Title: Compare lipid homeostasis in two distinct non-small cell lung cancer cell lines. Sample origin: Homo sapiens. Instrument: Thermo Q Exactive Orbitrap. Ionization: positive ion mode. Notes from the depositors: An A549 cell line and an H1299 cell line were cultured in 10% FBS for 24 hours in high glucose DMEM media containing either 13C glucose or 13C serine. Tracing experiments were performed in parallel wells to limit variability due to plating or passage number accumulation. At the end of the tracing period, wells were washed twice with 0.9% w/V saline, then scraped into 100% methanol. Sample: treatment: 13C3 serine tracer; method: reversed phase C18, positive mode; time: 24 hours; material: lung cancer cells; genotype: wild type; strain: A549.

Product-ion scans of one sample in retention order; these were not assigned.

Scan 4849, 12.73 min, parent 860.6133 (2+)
> 146.982=999
> 677.547=672
> 86.096=327
> 655.562=142
> 95.085=81
> 801.536=79
> 184.073=77
> 81.070=75
> 107.085=57
> 238.991=50
> 67.054=45
> 395.246=42
> 658.407=42
> 670.401=40
> 109.101=39
> 515.936=38
> 249.970=37
> 110.720=37
> 119.810=36
> 230.551=36
> 101.445=35
> 65.409=34
> 154.961=33
> 68.172=32
> 73.256=31
> 111.673=31

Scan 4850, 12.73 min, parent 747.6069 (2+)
> 606.552=999
> 95.085=277
> 81.070=190
> 57.070=189
> 71.085=188
> 184.073=182
> 83.085=160
> 109.101=146
> 69.070=143
> 605.548=141
> 97.101=130
> 67.054=118
> 85.101=116
> 121.101=78
> 123.116=73
> 111.117=70
> 265.252=70
> 135.117=66
> 55.054=60
> 96.089=44
> 309.297=40
> 137.132=40
> 308.294=39
> 93.070=37
> 185.077=37
> 82.073=33
> 266.255=31
> 110.104=31

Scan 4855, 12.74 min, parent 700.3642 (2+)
> 57.070=999
> 95.085=813
> 71.085=596
> 105.070=521
> 83.085=510
> 171.013=494
> 97.101=469
> 81.070=453
> 696.408=451
> 607.556=423
> 174.781=371
> 483.142=354
> 69.070=333
> 80.992=323
> 98.218=311
> 67.121=281
> 53.836=272
> 57.750=267

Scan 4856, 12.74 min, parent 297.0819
> 283.030=999
> 281.050=499
> 91.057=185
> 266.998=182
> 73.047=123
> 225.043=115
> 265.018=76

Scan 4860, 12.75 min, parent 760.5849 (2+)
> 184.073=999
> 86.096=75
> 125.000=32

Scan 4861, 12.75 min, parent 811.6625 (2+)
> 146.982=999
> 184.073=983
> 86.096=369
> 628.534=344
> 606.553=169
> 752.529=87
> 95.085=62
> 147.985=53
> 97.101=49
> 71.085=45
> 57.070=45
> 71.073=42
> 125.000=41
> 85.101=35
> 109.101=34
> 627.529=34
> 87.100=33
> 81.070=31
> 83.085=30

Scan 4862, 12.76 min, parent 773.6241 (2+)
> 184.073=999
> 185.077=127
> 86.096=73
> 630.551=70
> 341.304=46
> 125.000=42
> 342.306=37
> 95.085=34
> 57.070=33
> 71.085=31

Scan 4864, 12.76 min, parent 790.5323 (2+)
> 184.073=999
> 185.077=220
> 186.078=85
> 86.096=78
> 125.000=38

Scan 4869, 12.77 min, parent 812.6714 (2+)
> 184.073=999
> 146.982=141
> 86.096=120
> 629.538=50
> 185.077=34
> 124.999=31

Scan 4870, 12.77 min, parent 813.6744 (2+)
> 184.073=999
> 185.077=120
> 86.096=96
> 146.981=57
> 125.000=40

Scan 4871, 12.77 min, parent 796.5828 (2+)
> 184.073=999
> 86.096=84
> 655.565=51
> 125.000=32

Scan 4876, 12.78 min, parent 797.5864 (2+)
> 184.073=999
> 185.077=121
> 656.568=96
> 86.096=82
> 125.000=34

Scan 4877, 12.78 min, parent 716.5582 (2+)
> 339.289=999
> 353.304=281
> 325.273=235
> 95.085=205
> 69.070=194
> 378.276=180
> 121.101=168
> 83.085=166
> 81.070=164
> 280.300=150
> 109.101=147
> 97.101=142
> 135.117=122
> 57.070=101
> 67.054=91
> 93.070=83
> 57.034=77
> 55.054=69
> 79.054=67
> 71.086=65
> 97.065=62
> 107.085=61
> 111.117=61
> 265.251=54
> 149.132=50
> 364.261=47
> 85.101=42
> 313.276=42
> 266.283=42
> 392.292=42
> 293.283=40
> 69.033=39

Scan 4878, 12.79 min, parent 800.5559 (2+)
> 184.073=999
> 120.966=216
> 164.008=150
> 86.096=96
> 659.535=84
> 146.982=82
> 757.510=60
> 95.085=54
> 125.000=44
> 167.980=39
> 627.530=39
> 67.054=38
> 83.085=35
> 145.997=34
> 121.101=33
> 109.101=32
> 81.070=31
> 176.993=31

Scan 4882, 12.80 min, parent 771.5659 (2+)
> 184.073=999
> 166.015=945
> 120.966=886
> 630.551=514
> 606.554=403
> 628.538=394
> 341.305=380
> 95.085=343
> 71.086=340
> 57.070=323
> 342.309=290
> 81.070=266
> 93.070=218
> 83.085=189
> 109.101=170
> 85.101=169
> 164.008=159
> 185.077=159
> 67.054=150
> 69.070=147
> 97.101=135
> 107.085=124
> 111.117=120
> 79.054=103
> 121.101=101
> 86.096=95
> 726.510=91
> 267.268=83
> 205.195=82
> 135.117=75
> 96.089=75
> 629.542=73
> 165.011=69
> 55.054=63
> 123.117=62
> 271.240=62

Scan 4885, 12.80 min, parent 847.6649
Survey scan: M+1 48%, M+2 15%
> 184.073=999
> 86.096=60

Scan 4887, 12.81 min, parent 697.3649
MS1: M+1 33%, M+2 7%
> 71.085=999
> 109.101=721
> 81.070=691
> 57.070=625
> 95.085=587
> 85.101=504
> 340.003=490
> 83.085=410
> 484.997=403
> 479.687=352
> 69.070=337
> 352.694=330
> 282.950=328
> 381.666=311

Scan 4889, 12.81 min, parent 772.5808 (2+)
> 184.073=999
> 631.563=146
> 86.096=59
> 95.085=55
> 81.070=49
> 83.085=42
> 97.101=39
> 629.548=38
> 341.304=37
> 125.000=32
> 109.101=32
> 67.054=30

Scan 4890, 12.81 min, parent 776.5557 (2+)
> 184.073=999
> 120.966=114
> 164.008=101
> 86.096=80
> 57.070=66
> 733.516=60
> 71.085=56
> 635.536=47
> 85.101=40
> 125.000=38
> 613.550=36
> 385.274=32

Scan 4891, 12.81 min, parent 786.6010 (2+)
> 184.073=999
> 86.096=94
> 185.077=36
> 125.000=35

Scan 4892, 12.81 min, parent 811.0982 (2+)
> 146.982=999
> 184.073=686
> 86.096=378
> 627.530=220
> 605.546=102
> 628.531=72
> 95.085=70
> 81.070=52
> 109.101=51
> 85.101=49
> 71.085=48
> 57.070=48
> 97.101=45
> 125.000=38
> 83.085=37

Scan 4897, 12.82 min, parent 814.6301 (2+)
> 184.073=999
> 86.096=80
> 185.077=55
> 125.000=32

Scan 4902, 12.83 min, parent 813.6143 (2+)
> 184.073=999
> 86.096=94
> 185.077=86
> 146.981=46
> 125.000=45

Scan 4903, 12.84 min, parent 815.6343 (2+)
> 184.073=999
> 185.077=128
> 86.096=68
> 211.008=37
> 125.000=32

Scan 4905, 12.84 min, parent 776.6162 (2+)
> 184.073=999
> 86.096=72
> 120.966=51
> 164.008=49
> 125.000=36

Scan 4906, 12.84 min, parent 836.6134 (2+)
> 146.981=999
> 86.096=429
> 653.537=365
> 184.073=345
> 631.565=157
> 81.070=91
> 95.085=86
> 777.557=80
> 109.101=56
> 135.117=56
> 83.086=53
> 97.101=50
> 652.595=38
> 67.054=37
> 69.070=33
> 467.249=32
> 85.101=32

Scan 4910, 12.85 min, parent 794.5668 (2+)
> 164.008=999
> 120.966=945
> 184.073=704
> 653.547=527
> 631.565=366
> 606.551=289
> 95.085=237
> 81.070=213
> 97.101=208
> 57.070=175
> 86.096=174
> 69.070=174
> 83.086=167
> 71.085=149
> 146.982=141
> 85.101=138
> 109.101=132
> 67.054=109
> 751.520=105
> 135.116=96
> 735.525=93
> 262.253=90
> 104.107=72
> 145.998=69
> 265.252=68
> 111.117=66
> 441.237=61
> 93.070=60
> 589.554=56
> 121.101=47
> 123.116=46
> 794.567=37
> 547.983=36
> 107.085=36
> 521.858=36
> 137.389=36

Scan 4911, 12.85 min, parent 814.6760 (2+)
> 184.073=999
> 86.096=69
> 125.000=34

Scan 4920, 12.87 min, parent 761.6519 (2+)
> 184.073=999
> 86.096=76
> 185.076=72
> 124.999=43

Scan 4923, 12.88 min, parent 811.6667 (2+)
> 184.073=999
> 146.981=294
> 86.096=163
> 628.532=103
> 606.554=43
> 752.522=34
> 125.000=33
